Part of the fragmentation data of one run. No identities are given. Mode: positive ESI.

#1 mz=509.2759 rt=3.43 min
178.100 7
397.152 5
453.212 11
509.275 100

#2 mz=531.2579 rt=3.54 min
375.164 10
431.224 6
531.261 100

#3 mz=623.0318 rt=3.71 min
289.932 6
291.927 4
331.944 11
351.952 9
353.947 5
373.957 5
393.964 22
413.972 12
415.968 12
455.983 20
457.979 6
475.989 21
477.986 37
478.982 5
540.005 90
541.008 10
558.016 31
623.032 100

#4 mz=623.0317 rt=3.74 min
269.925 5
289.931 8
290.916 5
291.926 4
331.944 12
351.951 8
373.956 5
393.965 22
413.970 14
415.967 13
455.983 20
475.990 21
477.986 35
478.985 5
540.004 91
541.007 11
558.015 31
623.032 100

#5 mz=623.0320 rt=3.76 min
289.930 6
290.914 5
291.927 4
331.944 12
351.952 8
353.947 4
393.963 22
413.971 13
415.967 12
455.984 18
457.980 6
475.990 20
477.986 34
478.984 4
540.004 87
541.007 10
558.015 27
623.032 100

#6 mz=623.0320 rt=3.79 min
269.923 6
289.932 8
291.927 5
329.949 5
331.945 13
351.952 9
353.946 5
393.964 25
413.971 15
415.968 14
455.983 19
457.978 6
475.990 22
477.986 39
540.005 100
541.007 12
558.015 32
623.032 99

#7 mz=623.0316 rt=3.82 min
269.923 5
287.937 5
289.931 8
291.928 5
331.944 11
351.952 9
353.948 6
393.964 22
413.972 15
415.967 14
455.983 20
457.976 6
475.990 21
477.986 39
540.004 99
541.006 12
558.016 31
623.032 100

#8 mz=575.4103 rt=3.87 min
248.071 3
575.412 100

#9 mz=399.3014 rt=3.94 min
109.073 5
115.932 10
399.302 100

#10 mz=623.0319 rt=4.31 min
269.924 5
289.932 6
329.949 4
331.944 10
351.951 7
353.947 4
393.963 18
413.971 13
415.967 13
455.984 19
457.980 5
475.990 18
477.985 34
478.987 4
540.004 89
541.006 10
558.015 29
623.031 100

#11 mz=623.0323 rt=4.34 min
269.924 4
287.937 4
289.932 6
311.936 4
331.945 12
351.951 8
373.959 4
393.963 20
413.972 13
415.967 12
455.982 20
457.979 7
475.991 20
477.986 37
540.004 88
541.007 10
558.016 28
623.032 100

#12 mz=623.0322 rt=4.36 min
287.936 4
289.932 7
290.916 5
331.944 13
333.940 4
351.951 8
353.947 5
393.964 23
413.972 14
415.967 12
455.983 19
457.980 6
475.990 20
477.986 36
540.004 88
541.007 10
558.015 30
623.032 100

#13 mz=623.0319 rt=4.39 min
269.924 4
289.931 7
290.916 5
291.927 4
331.944 11
351.952 8
353.946 5
393.964 20
413.971 14
415.966 12
455.983 18
457.980 7
475.990 20
477.986 36
540.004 93
541.006 10
558.016 31
623.032 100

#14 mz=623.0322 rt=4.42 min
269.924 5
289.932 6
331.945 13
351.952 9
353.947 5
393.964 23
395.959 5
413.971 15
415.968 15
455.984 18
457.980 7
475.990 20
477.986 36
478.987 5
540.004 97
541.006 11
558.015 31
623.032 100

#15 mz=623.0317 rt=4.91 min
269.924 4
287.935 4
289.932 7
331.943 12
351.951 7
353.946 4
393.964 21
395.959 4
413.971 12
415.968 13
455.982 18
457.980 6
475.990 20
477.986 37
540.004 92
541.006 11
558.016 29
623.031 100

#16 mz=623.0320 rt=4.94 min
289.931 6
290.918 4
331.945 11
333.940 5
351.951 9
393.965 23
395.961 4
413.970 14
415.967 13
455.984 19
457.980 6
475.990 24
477.986 36
478.982 5
540.004 96
541.006 10
558.015 31
623.032 100

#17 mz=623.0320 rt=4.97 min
287.937 4
289.932 6
290.917 4
331.944 10
351.952 7
352.935 4
353.946 5
393.964 19
413.971 11
415.967 11
455.984 16
457.980 5
475.991 18
477.986 34
540.005 85
541.008 11
558.015 27
623.032 100

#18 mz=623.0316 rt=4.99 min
269.924 5
289.931 6
331.946 12
333.939 4
351.952 10
353.949 5
393.964 22
413.971 15
415.968 13
455.983 21
457.979 5
475.989 21
477.986 38
478.986 4
540.005 92
541.008 11
558.015 31
623.032 100

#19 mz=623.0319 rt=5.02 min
125.966 5
287.937 5
289.931 7
290.915 5
331.945 12
351.952 8
393.963 23
413.971 16
415.967 14
455.983 20
457.978 6
475.990 24
477.986 36
540.004 94
541.008 11
558.015 33
559.019 5
623.031 100

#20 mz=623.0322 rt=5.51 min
269.923 4
289.932 8
290.915 4
331.944 10
351.952 7
353.947 4
393.964 25
395.959 5
413.972 13
415.967 11
455.984 18
457.979 5
475.990 23
477.985 37
540.005 90
541.008 10
558.015 31
623.032 100

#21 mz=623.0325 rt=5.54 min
269.924 4
289.931 7
331.943 10
333.941 4
351.951 8
353.946 6
393.965 21
413.970 13
415.967 11
455.983 18
457.980 5
475.990 18
477.986 32
478.982 4
540.005 87
541.008 9
558.015 29
623.032 100

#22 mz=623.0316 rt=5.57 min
289.932 5
290.917 4
331.944 10
351.953 8
353.948 4
373.956 4
393.964 19
413.970 11
415.966 12
455.982 16
457.979 6
475.991 20
477.986 33
478.986 4
540.004 84
541.006 8
558.014 27
623.031 100

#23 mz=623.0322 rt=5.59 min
289.932 7
290.916 4
331.943 11
351.952 9
353.946 5
373.958 4
393.964 23
413.971 16
415.966 13
455.983 21
457.978 6
475.991 20
477.986 37
478.984 4
540.005 92
541.005 11
558.015 33
623.032 100

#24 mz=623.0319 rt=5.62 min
269.923 5
289.931 7
329.947 4
331.944 11
333.941 5
351.951 8
393.965 20
395.959 4
413.970 12
415.966 11
455.984 17
457.979 6
475.990 21
477.985 34
540.004 87
541.006 10
558.015 30
623.031 100

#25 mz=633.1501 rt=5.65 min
123.016 4
223.049 9
284.997 4
286.998 4
299.049 6
301.046 6
355.062 9
356.062 5
357.060 18
630.636 3
630.685 3
631.501 3
633.149 100

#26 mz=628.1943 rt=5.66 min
223.046 46
224.045 14
225.028 34
284.998 42
285.995 8
286.998 8
299.051 52
300.048 12
301.048 16
355.062 100
356.062 37
357.061 12
359.023 23
360.014 9
371.092 13
373.082 10
429.080 9
625.035 27

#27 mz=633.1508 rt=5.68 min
223.047 8
225.043 4
226.025 3
227.027 2
282.040 2
283.036 2
285.997 4
286.998 6
299.052 6
300.051 3
301.056 3
355.062 7
356.060 9
357.057 17
360.027 2
361.020 3
374.099 3
633.149 100

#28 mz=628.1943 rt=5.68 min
149.020 12
223.048 47
224.048 12
225.027 34
266.985 15
284.997 38
297.070 11
299.051 41
300.051 15
355.061 100
356.061 38
357.057 21
359.020 28
360.025 9
371.094 21
373.079 10
429.079 11
625.036 18

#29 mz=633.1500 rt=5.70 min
91.027 3
137.032 2
223.047 8
224.049 3
225.030 6
284.996 6
285.996 3
287.000 6
299.048 5
300.052 6
301.048 8
355.060 9
356.062 6
357.059 14
358.063 3
361.022 4
631.487 3
633.152 100

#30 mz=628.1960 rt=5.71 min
73.013 15
167.032 13
223.046 41
224.047 12
225.028 21
281.039 16
284.999 40
285.994 19
299.050 48
300.052 13
355.062 100
356.064 38
357.060 17
359.019 18
361.017 9
371.094 14
373.073 13
625.038 19

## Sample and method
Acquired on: impact HD
Run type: pooled QC
Title: Moorena bouillonii extracts
